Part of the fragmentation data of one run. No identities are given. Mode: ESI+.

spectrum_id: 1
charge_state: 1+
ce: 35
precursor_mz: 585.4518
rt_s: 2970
mass_to_charge: [309.334,335.308,461.353,475.378,487.300,493.418,511.511,515.379,549.433,567.385]
i: [7.26,8.57,10.39,20.96,10.23,60.45,24.58,8.95,10.17,100.00]

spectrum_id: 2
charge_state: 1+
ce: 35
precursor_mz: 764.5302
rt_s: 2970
mass_to_charge: [567.431,584.875,585.532,652.356,728.979,729.620,746.325,747.455]
i: [13.43,14.42,100.00,16.02,7.61,8.28,5.06,8.91]

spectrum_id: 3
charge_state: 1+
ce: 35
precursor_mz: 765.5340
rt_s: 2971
mass_to_charge: [585.523,586.350,589.703,597.334,603.639,635.664,653.505,655.522,667.437,747.440]
i: [9.91,24.32,5.61,6.55,5.30,7.14,100.00,8.62,8.63,12.85]

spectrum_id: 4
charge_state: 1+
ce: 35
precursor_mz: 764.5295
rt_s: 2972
mass_to_charge: [335.272,337.136,499.723,511.515,567.527,585.358,651.524,652.492,729.272,731.374]
i: [9.23,5.81,4.48,4.58,16.42,100.00,12.82,24.05,18.96,5.66]

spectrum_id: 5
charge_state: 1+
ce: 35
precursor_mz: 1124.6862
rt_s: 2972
mass_to_charge: [994.554,995.614,1065.632,1066.626,1105.662,1106.676]
i: [5.92,7.16,79.74,100.00,17.81,23.86]

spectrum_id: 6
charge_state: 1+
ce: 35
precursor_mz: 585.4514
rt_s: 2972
mass_to_charge: [307.318,461.328,475.371,487.368,493.454,511.468,515.412,529.417,549.548,567.466]
i: [6.79,8.34,23.65,8.48,62.89,21.74,10.68,9.33,10.04,100.00]

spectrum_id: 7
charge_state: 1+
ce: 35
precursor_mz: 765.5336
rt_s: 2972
mass_to_charge: [335.261,371.373,493.849,517.376,586.334,635.545,651.512,653.428,655.513,747.334]
i: [5.97,6.50,6.25,5.17,16.30,8.34,9.14,100.00,11.86,24.10]

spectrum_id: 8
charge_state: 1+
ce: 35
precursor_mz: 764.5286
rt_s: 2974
mass_to_charge: [335.276,567.445,585.355,651.530,652.513,729.427]
i: [6.49,17.08,100.00,11.22,11.95,8.97]

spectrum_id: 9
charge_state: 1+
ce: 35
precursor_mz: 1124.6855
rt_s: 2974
mass_to_charge: [994.589,995.618,1038.727,1065.710,1066.620,1105.627,1106.628]
i: [6.99,6.97,4.39,100.00,99.41,22.27,26.25]

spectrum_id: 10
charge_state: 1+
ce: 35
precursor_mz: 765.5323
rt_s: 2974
mass_to_charge: [335.053,556.149,568.709,579.513,586.456,635.442,653.445,667.596,747.056,747.738]
i: [5.14,5.02,8.23,9.86,17.72,6.34,100.00,6.30,11.50,14.06]

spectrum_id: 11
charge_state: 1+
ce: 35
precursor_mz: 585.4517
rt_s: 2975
mass_to_charge: [309.265,381.304,461.430,473.367,475.324,493.501,501.455,511.537,529.501,567.427]
i: [7.11,6.57,8.61,6.97,20.39,55.47,8.44,20.64,6.55,100.00]

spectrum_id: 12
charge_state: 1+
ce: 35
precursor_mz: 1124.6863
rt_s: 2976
mass_to_charge: [994.515,995.573,1065.638,1066.606,1096.571,1105.638,1106.612]
i: [5.71,7.12,61.96,100.00,4.21,14.10,26.17]

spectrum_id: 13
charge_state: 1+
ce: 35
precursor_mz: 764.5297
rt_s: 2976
mass_to_charge: [332.268,567.422,585.407,651.614,652.370,729.279,746.688]
i: [4.01,14.88,100.00,14.26,10.46,19.71,6.45]

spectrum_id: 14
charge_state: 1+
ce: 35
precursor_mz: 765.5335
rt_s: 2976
mass_to_charge: [371.220,539.553,586.508,597.521,652.941,653.577,655.456,667.488,730.450,747.278]
i: [7.81,6.77,26.44,5.35,8.87,100.00,7.42,11.32,11.78,9.29]

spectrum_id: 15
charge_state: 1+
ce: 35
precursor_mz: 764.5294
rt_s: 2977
mass_to_charge: [335.204,567.450,585.398,651.464,652.432,729.221,745.453,746.472]
i: [8.46,16.66,100.00,5.30,14.64,15.66,4.61,7.28]

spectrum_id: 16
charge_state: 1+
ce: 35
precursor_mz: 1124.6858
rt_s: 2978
mass_to_charge: [994.641,995.649,1065.683,1066.636,1105.643,1106.629]
i: [7.71,6.95,92.19,100.00,20.15,25.78]

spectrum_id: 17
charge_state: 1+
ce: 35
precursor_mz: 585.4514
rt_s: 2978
mass_to_charge: [461.321,475.443,487.354,493.387,501.427,511.426,515.523,529.371,549.390,567.490]
i: [9.84,19.42,9.32,57.28,11.06,20.04,6.22,9.12,7.02,100.00]

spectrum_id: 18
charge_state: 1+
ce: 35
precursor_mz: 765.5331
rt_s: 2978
mass_to_charge: [333.122,512.733,535.159,539.465,586.544,635.552,636.481,653.548,667.503,747.512]
i: [8.07,7.68,7.17,6.87,31.37,13.31,10.24,100.00,14.03,30.74]

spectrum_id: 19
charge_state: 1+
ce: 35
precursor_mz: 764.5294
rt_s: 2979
mass_to_charge: [307.270,335.282,475.451,493.435,567.396,585.491,652.441,729.351]
i: [5.59,7.73,6.91,5.07,11.65,100.00,14.95,17.61]

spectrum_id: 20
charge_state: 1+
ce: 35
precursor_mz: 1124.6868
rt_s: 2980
mass_to_charge: [994.559,995.602,1038.653,1065.653,1066.624,1105.645,1106.599]
i: [5.62,8.42,4.41,64.89,100.00,15.62,26.20]

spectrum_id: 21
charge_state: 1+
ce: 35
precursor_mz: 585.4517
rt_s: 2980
mass_to_charge: [309.320,337.336,461.374,473.343,475.475,493.383,501.251,511.457,515.484,567.386]
i: [8.13,7.28,8.86,6.91,20.28,54.83,8.18,20.91,8.84,100.00]

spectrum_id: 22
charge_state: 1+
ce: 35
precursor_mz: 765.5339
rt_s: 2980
mass_to_charge: [337.401,568.482,586.367,635.717,651.370,652.511,653.526,667.444,733.295,747.196]
i: [7.56,7.16,33.52,10.57,6.61,13.12,100.00,6.92,5.74,12.62]

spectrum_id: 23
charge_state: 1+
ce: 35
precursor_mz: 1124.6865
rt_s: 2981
mass_to_charge: [995.614,1065.747,1066.671,1105.872,1106.709]
i: [8.08,35.42,100.00,7.56,23.61]

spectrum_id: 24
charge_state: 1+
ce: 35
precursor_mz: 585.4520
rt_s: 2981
mass_to_charge: [307.354,309.287,337.327,475.433,487.471,493.486,511.402,515.460,529.473,567.423]
i: [6.67,7.65,7.05,26.88,9.47,49.41,24.93,7.13,7.78,100.00]

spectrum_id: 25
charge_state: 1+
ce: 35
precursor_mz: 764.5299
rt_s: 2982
mass_to_charge: [335.274,567.537,585.470,623.500,651.599,652.427,729.088,746.563]
i: [9.12,14.23,100.00,4.45,9.75,18.71,10.60,8.57]

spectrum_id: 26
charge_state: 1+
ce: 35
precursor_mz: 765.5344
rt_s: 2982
mass_to_charge: [333.315,371.424,501.359,540.257,586.400,635.470,653.446,655.580,667.469,747.283]
i: [7.22,7.08,5.75,5.86,28.78,14.95,100.00,12.15,8.24,21.24]

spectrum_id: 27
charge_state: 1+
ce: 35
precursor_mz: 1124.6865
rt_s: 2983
mass_to_charge: [994.605,995.646,1065.680,1066.621,1105.625,1106.655]
i: [7.62,6.10,100.00,89.70,21.47,21.17]

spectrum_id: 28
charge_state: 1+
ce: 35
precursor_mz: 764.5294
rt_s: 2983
mass_to_charge: [332.120,567.430,585.455,596.409,651.693,652.432,729.414,745.351,746.415]
i: [4.94,28.08,100.00,5.09,11.07,26.76,15.12,4.66,8.50]

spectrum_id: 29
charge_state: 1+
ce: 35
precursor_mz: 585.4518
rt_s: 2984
mass_to_charge: [337.337,461.387,475.400,487.382,493.423,511.478,515.335,529.512,549.430,567.531]
i: [6.79,6.02,24.87,8.93,51.22,20.32,6.80,8.31,10.76,100.00]

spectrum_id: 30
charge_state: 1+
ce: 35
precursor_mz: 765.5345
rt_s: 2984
mass_to_charge: [333.335,371.352,568.467,579.807,585.256,586.451,597.227,653.529,667.523,747.508]
i: [8.88,6.88,14.07,8.69,6.49,17.93,7.64,100.00,6.27,22.11]

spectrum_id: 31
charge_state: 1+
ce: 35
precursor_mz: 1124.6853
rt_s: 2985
mass_to_charge: [994.646,995.633,1065.644,1066.625,1096.715,1105.646,1106.634]
i: [7.26,6.75,97.22,100.00,4.04,22.42,26.12]

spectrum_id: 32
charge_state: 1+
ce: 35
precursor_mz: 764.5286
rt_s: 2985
mass_to_charge: [332.167,335.260,553.409,567.364,585.467,650.409,651.596,652.467,693.646,729.378]
i: [5.06,4.85,4.21,15.72,100.00,4.55,6.17,16.85,4.14,14.71]

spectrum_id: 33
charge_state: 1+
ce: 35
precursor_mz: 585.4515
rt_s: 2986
mass_to_charge: [309.281,335.202,461.431,475.382,487.440,493.385,501.507,511.452,549.437,567.495]
i: [8.76,6.76,6.35,18.97,9.46,53.56,7.17,23.24,7.12,100.00]

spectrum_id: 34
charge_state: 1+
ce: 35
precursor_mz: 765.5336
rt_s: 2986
mass_to_charge: [335.149,501.417,579.704,586.575,635.474,653.432,655.350,680.913,730.327,747.508]
i: [4.42,6.39,6.12,11.41,7.14,100.00,5.45,4.07,15.25,8.12]

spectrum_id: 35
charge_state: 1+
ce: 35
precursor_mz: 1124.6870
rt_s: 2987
mass_to_charge: [994.539,995.658,1038.741,1065.630,1066.661,1105.781,1106.678]
i: [4.32,7.48,4.27,45.80,100.00,13.49,22.80]

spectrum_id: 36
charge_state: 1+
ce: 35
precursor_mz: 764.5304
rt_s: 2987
mass_to_charge: [307.339,475.261,477.579,515.398,567.423,585.461,651.545,652.454,729.228,745.620]
i: [7.34,6.63,5.68,6.24,14.32,100.00,19.85,33.84,15.82,4.63]

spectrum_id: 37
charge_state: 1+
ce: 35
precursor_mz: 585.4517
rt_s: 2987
mass_to_charge: [309.256,337.364,475.341,487.412,493.388,511.469,515.479,529.381,549.510,567.419]
i: [6.52,7.65,22.12,6.07,48.90,15.95,7.77,11.53,6.97,100.00]

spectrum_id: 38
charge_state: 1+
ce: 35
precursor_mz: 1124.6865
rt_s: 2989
mass_to_charge: [994.643,995.622,1065.610,1066.631,1105.608,1106.617]
i: [4.94,7.03,69.63,100.00,15.47,24.22]

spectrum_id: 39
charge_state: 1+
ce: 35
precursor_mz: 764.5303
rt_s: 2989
mass_to_charge: [493.307,567.442,585.460,651.384,652.451,655.434,728.694,729.470,745.575,747.204]
i: [8.47,10.99,100.00,21.64,62.21,5.84,5.69,21.07,8.57,8.38]

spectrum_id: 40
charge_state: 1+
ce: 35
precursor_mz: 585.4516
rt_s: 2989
mass_to_charge: [457.391,473.402,475.310,487.394,493.459,501.353,511.467,529.353,549.481,567.387]
i: [5.87,7.74,19.91,9.90,49.73,7.40,27.56,6.59,6.18,100.00]

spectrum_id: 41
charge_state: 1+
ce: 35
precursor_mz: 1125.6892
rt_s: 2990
mass_to_charge: [995.565,996.581,1066.604,1067.601,1106.619,1107.626]
i: [6.68,6.17,93.70,100.00,22.01,23.99]

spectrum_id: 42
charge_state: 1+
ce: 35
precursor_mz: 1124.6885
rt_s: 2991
mass_to_charge: [994.614,995.615,1065.618,1066.610,1105.650,1106.628]
i: [5.00,6.74,63.87,100.00,15.22,25.73]

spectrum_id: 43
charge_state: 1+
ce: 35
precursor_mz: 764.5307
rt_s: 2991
mass_to_charge: [335.140,483.061,512.079,553.792,567.440,585.462,651.531,652.593,729.024,746.173]
i: [5.81,7.34,5.38,6.22,12.14,100.00,21.80,26.34,12.40,11.22]

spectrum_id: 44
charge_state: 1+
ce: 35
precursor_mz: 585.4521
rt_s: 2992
mass_to_charge: [395.321,475.420,487.403,493.413,501.423,511.467,515.444,531.340,566.874,567.486]
i: [7.59,28.44,10.29,55.66,7.26,26.76,6.58,6.97,7.43,100.00]

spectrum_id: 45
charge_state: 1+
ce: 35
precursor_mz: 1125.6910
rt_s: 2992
mass_to_charge: [995.609,996.642,1065.931,1066.795,1067.676,1097.650,1106.657,1107.646]
i: [6.01,7.21,11.44,91.46,100.00,4.21,16.44,28.88]

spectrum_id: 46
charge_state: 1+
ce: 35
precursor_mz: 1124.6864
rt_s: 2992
mass_to_charge: [995.582,1038.772,1065.649,1066.641,1105.732,1106.662]
i: [7.52,4.01,30.18,100.00,7.53,22.39]

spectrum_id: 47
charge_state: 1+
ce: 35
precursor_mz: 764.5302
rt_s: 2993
mass_to_charge: [335.202,515.467,553.471,567.501,585.405,651.615,652.511,705.945,729.319,746.551]
i: [5.87,4.24,5.83,17.30,100.00,18.07,28.30,4.43,15.81,7.34]

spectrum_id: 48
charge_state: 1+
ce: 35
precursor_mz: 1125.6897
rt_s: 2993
mass_to_charge: [995.603,996.558,1039.702,1065.902,1066.800,1067.677,1106.814,1107.668]
i: [6.15,9.17,4.26,9.66,87.60,100.00,20.50,28.10]

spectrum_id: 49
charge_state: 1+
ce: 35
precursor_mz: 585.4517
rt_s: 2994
mass_to_charge: [309.370,335.261,473.501,475.377,487.413,493.426,501.444,511.488,529.492,567.464]
i: [6.80,7.92,8.23,23.86,8.98,44.12,8.75,17.50,7.98,100.00]

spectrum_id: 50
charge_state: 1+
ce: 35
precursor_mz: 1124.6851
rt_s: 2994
mass_to_charge: [994.555,995.570,1065.631,1066.603,1105.637,1106.620]
i: [4.82,6.00,67.14,100.00,14.26,23.77]

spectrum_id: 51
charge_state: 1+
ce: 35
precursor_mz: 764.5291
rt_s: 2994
mass_to_charge: [284.339,334.930,475.658,567.160,585.466,651.832,652.550,666.516,729.212,746.198]
i: [6.51,6.52,5.03,5.77,100.00,13.92,33.01,5.29,13.53,9.31]

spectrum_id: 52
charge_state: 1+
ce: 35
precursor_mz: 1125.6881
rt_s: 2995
mass_to_charge: [995.664,996.664,1066.628,1067.645,1106.647,1107.749]
i: [6.46,4.90,100.00,74.51,21.24,20.04]

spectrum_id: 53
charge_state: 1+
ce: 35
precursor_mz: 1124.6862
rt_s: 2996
mass_to_charge: [995.639,1038.543,1065.759,1066.654,1096.643,1105.818,1106.662]
i: [7.29,4.17,33.37,100.00,4.80,5.72,25.63]

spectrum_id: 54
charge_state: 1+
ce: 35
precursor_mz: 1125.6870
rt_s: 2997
mass_to_charge: [995.687,996.652,1066.578,1067.625,1097.679,1106.651,1107.699]
i: [5.20,6.01,60.21,100.00,4.16,12.77,24.63]

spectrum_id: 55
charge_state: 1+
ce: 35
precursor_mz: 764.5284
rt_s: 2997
mass_to_charge: [405.243,423.154,486.998,493.415,567.446,585.438,651.881,652.572,666.712,746.120]
i: [7.23,7.84,7.15,8.11,9.75,100.00,24.87,47.39,8.92,10.24]

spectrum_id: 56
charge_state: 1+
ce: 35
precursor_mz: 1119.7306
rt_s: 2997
mass_to_charge: [477.460,876.382,948.416,962.641,1008.708,1009.828,1075.691,1089.505,1091.543,1092.442]
i: [21.41,18.77,14.65,28.22,41.36,25.27,44.63,26.07,100.00,38.45]

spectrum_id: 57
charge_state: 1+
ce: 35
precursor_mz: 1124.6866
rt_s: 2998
mass_to_charge: [995.626,1038.679,1065.665,1066.625,1105.841,1106.686]
i: [7.39,4.20,58.20,100.00,14.75,21.56]

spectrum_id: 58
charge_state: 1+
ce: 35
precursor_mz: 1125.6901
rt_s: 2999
mass_to_charge: [995.676,996.620,1066.067,1066.806,1067.678,1097.617,1106.606,1107.641]
i: [8.48,6.57,18.03,83.89,100.00,4.57,17.37,32.86]

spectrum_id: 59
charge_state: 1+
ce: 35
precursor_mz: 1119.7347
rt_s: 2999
mass_to_charge: [763.862,948.785,962.856,1005.588,1009.748,1075.390,1089.740,1091.616,1092.658,1101.536]
i: [17.30,16.58,14.56,17.79,16.32,47.53,36.87,100.00,43.87,19.80]

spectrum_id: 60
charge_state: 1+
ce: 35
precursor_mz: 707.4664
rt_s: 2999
mass_to_charge: [525.323,539.409,573.568,595.492,689.633]
i: [6.19,5.49,9.67,100.00,4.18]

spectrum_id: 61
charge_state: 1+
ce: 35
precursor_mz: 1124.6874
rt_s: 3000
mass_to_charge: [994.613,995.714,1065.636,1066.638,1105.809,1106.691]
i: [4.32,6.26,52.83,100.00,12.90,22.20]

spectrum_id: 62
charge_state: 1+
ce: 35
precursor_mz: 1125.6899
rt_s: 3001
mass_to_charge: [995.647,996.676,1039.591,1066.589,1067.607,1097.741,1106.673,1107.648]
i: [4.69,7.19,4.56,63.96,100.00,4.16,11.73,26.86]

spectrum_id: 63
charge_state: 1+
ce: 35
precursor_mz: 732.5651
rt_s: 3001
mass_to_charge: [547.389,552.565,570.426,575.572,589.534,611.171,620.395,715.552]
i: [4.93,10.16,100.00,13.93,4.44,9.50,41.26,4.19]

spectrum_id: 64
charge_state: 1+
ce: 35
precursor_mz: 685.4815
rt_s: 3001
mass_to_charge: [264.225,349.380,464.806,555.288,557.320,563.272,573.359,605.483,667.373,668.570]
i: [100.00,27.98,27.98,41.16,29.30,54.79,66.16,62.21,26.59,55.91]

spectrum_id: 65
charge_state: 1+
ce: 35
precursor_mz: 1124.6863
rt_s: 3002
mass_to_charge: [994.663,995.630,1065.648,1066.639,1105.834,1106.740]
i: [4.66,6.41,52.15,100.00,15.25,22.83]

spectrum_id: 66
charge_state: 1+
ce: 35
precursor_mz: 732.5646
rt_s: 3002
mass_to_charge: [552.670,570.405,575.470,610.931,620.453,714.735]
i: [6.12,100.00,10.68,4.77,22.51,6.14]

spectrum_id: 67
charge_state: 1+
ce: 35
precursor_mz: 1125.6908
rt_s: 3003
mass_to_charge: [995.678,996.549,1066.615,1067.642,1106.605,1107.699]
i: [6.26,7.79,85.69,100.00,17.11,27.39]

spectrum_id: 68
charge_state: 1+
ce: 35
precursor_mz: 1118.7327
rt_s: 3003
mass_to_charge: [654.622,763.795,880.430,910.533,948.662,962.531,1008.618,1075.623,1090.385,1091.716]
i: [21.33,21.25,15.16,20.47,13.99,47.63,23.79,11.29,17.65,100.00]

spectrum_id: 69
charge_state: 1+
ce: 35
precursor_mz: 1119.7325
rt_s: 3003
mass_to_charge: [654.583,877.554,910.690,948.600,962.696,1008.565,1009.843,1090.893,1091.612,1092.731]
i: [28.81,18.36,21.02,18.25,26.59,20.15,18.98,20.48,100.00,46.48]

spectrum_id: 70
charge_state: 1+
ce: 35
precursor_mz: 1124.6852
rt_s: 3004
mass_to_charge: [994.627,995.629,1065.673,1066.648,1096.719,1105.695,1106.669]
i: [6.10,8.04,79.88,100.00,4.21,18.92,24.55]

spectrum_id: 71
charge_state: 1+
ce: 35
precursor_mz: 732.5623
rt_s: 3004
mass_to_charge: [552.456,570.355,575.520,620.449,714.882]
i: [4.17,100.00,8.39,21.97,5.66]

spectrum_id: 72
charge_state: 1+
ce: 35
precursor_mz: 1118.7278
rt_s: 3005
mass_to_charge: [380.312,602.134,729.836,895.368,948.664,962.371,988.802,1075.680,1090.648,1091.588]
i: [22.91,18.46,15.17,18.01,24.56,19.18,15.36,44.53,19.87,100.00]

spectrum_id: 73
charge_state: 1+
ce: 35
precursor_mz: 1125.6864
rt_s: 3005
mass_to_charge: [996.696,1066.593,1067.635,1097.396,1106.786,1107.658]
i: [5.69,42.07,100.00,4.20,8.38,26.44]

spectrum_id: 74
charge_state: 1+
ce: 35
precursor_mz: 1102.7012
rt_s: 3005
mass_to_charge: [485.312,486.256,607.302,647.266,648.365,665.305,666.260,971.450,1044.431,1084.533]
i: [15.27,15.78,7.82,23.02,30.62,72.71,100.00,10.65,30.25,42.53]

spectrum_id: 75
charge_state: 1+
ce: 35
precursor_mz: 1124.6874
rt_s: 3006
mass_to_charge: [994.551,995.601,1065.627,1066.605,1096.656,1105.650,1106.648]
i: [5.60,6.12,63.72,100.00,4.05,14.65,24.96]

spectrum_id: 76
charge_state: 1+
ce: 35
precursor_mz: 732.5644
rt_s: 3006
mass_to_charge: [552.446,570.341,575.620,620.335,714.323]
i: [10.44,100.00,8.36,15.86,6.88]

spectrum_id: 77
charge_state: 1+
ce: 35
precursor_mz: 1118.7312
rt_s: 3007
mass_to_charge: [763.722,796.310,877.633,910.457,948.592,1007.371,1061.519,1089.653,1090.645,1091.606]
i: [26.32,18.60,16.48,40.80,33.01,16.48,24.93,18.88,25.95,100.00]

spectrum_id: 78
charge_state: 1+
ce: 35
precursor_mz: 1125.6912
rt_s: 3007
mass_to_charge: [995.731,996.681,1039.657,1065.916,1066.810,1067.617,1106.569,1107.630]
i: [4.30,7.03,4.98,4.66,36.23,100.00,6.39,25.95]

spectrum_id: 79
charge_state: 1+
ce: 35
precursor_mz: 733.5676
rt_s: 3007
mass_to_charge: [535.603,553.468,570.348,571.489,576.340,599.522,621.379,715.362,716.109]
i: [5.59,8.96,10.41,45.17,9.38,9.89,100.00,5.92,5.32]

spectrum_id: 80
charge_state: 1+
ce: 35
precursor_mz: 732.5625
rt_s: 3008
mass_to_charge: [552.370,570.390,620.436]
i: [10.11,100.00,10.69]

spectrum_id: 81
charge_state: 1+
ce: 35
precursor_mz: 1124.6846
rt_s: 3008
mass_to_charge: [994.573,995.555,1065.642,1066.624,1105.768,1106.643]
i: [4.06,6.45,39.84,100.00,11.74,22.13]

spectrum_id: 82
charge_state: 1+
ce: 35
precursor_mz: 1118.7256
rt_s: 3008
mass_to_charge: [524.594,602.362,761.476,920.543,994.539,1008.587,1045.800,1074.385,1075.714,1091.769]
i: [30.49,35.57,19.21,29.20,33.50,100.00,26.22,17.72,52.83,91.50]

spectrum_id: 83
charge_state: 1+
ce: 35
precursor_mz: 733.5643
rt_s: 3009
mass_to_charge: [553.422,570.287,571.399,576.545,599.577,621.418,715.650]
i: [8.32,10.53,74.95,4.22,7.75,100.00,14.54]

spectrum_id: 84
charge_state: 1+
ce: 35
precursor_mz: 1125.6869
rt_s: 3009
mass_to_charge: [996.625,1066.004,1066.860,1067.698,1106.547,1107.619]
i: [7.29,6.19,48.02,100.00,8.35,29.39]

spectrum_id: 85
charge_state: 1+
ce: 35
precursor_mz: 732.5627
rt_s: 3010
mass_to_charge: [552.556,570.378,575.467,620.489]
i: [9.23,100.00,5.33,6.27]

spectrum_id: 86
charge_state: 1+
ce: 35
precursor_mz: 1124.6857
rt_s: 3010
mass_to_charge: [995.492,1065.837,1066.621,1096.633,1105.925,1106.675]
i: [8.50,34.47,100.00,4.95,9.58,24.51]

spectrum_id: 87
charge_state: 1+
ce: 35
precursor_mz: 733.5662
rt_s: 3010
mass_to_charge: [552.590,553.596,570.307,571.387,575.573,599.491,612.029,621.402,635.387]
i: [7.15,5.95,15.77,81.20,4.43,6.33,4.31,100.00,5.75]

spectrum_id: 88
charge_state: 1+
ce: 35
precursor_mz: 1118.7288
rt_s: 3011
mass_to_charge: [785.517,877.312,892.237,978.799,1008.724,1075.907,1089.451,1090.641,1091.657,1102.233]
i: [33.37,83.89,36.67,34.50,100.00,65.53,31.37,56.88,66.94,35.50]

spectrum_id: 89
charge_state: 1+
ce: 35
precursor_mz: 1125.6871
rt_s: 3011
mass_to_charge: [996.730,1066.562,1067.586,1106.620,1107.671]
i: [5.28,43.41,100.00,9.06,26.22]

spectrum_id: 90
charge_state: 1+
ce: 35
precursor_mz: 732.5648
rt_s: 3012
mass_to_charge: [552.371,570.350,620.545]
i: [7.62,100.00,5.03]

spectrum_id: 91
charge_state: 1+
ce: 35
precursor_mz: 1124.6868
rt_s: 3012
mass_to_charge: [995.651,1065.617,1066.622,1105.680,1106.642]
i: [8.00,38.72,100.00,8.65,26.98]

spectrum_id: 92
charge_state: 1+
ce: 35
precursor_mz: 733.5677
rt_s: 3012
mass_to_charge: [453.240,553.634,570.532,571.407,576.431,599.613,621.382,658.911,715.216]
i: [4.50,4.94,31.79,81.64,10.28,10.33,100.00,4.56,4.24]

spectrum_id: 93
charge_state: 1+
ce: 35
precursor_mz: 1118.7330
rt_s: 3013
mass_to_charge: [602.497,768.532,828.550,916.720,962.397,1008.306,1008.974,1061.615,1075.576,1091.342]
i: [44.73,40.55,45.92,40.43,89.45,74.07,46.58,44.63,41.21,100.00]

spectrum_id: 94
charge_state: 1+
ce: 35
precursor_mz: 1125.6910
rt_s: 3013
mass_to_charge: [995.653,996.588,1066.096,1066.882,1067.682,1097.793,1106.592,1107.634]
i: [4.22,8.40,10.83,56.35,100.00,4.39,11.44,29.96]

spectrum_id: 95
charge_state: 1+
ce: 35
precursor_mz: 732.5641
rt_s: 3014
mass_to_charge: [552.421,570.376]
i: [7.50,100.00]

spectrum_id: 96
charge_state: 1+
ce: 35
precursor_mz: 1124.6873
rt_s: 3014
mass_to_charge: [994.527,995.602,1065.595,1066.608,1105.657,1106.658]
i: [7.20,7.07,94.87,100.00,20.74,26.46]

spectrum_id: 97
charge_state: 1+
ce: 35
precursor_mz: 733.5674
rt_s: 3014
mass_to_charge: [553.469,570.246,571.391,576.571,599.431,620.936,621.622,715.426]
i: [14.49,19.23,100.00,7.12,7.02,15.52,81.64,7.80]

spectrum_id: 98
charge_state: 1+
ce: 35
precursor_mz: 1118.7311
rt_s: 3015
mass_to_charge: [588.733,895.448,902.633,910.622,948.729,1007.477,1008.818,1075.645,1089.599,1091.633]
i: [28.78,28.05,21.13,53.86,26.56,27.98,29.71,38.60,23.69,100.00]

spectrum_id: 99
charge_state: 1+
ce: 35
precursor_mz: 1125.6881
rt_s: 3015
mass_to_charge: [995.590,996.582,1066.567,1067.611,1097.680,1106.614,1107.632]
i: [4.95,6.20,77.25,100.00,4.02,16.28,26.27]

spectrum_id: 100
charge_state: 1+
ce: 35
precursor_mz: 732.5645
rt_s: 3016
mass_to_charge: [552.562,570.332,620.480]
i: [9.34,100.00,4.75]

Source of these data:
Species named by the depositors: Brassica oleracea var. capitata
MS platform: LTQ-FT (Thermo Fisher Scientific)
This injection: tissue: leaf; cultivar: K7-705; organism: Brassica oleracea var. capitata
Project: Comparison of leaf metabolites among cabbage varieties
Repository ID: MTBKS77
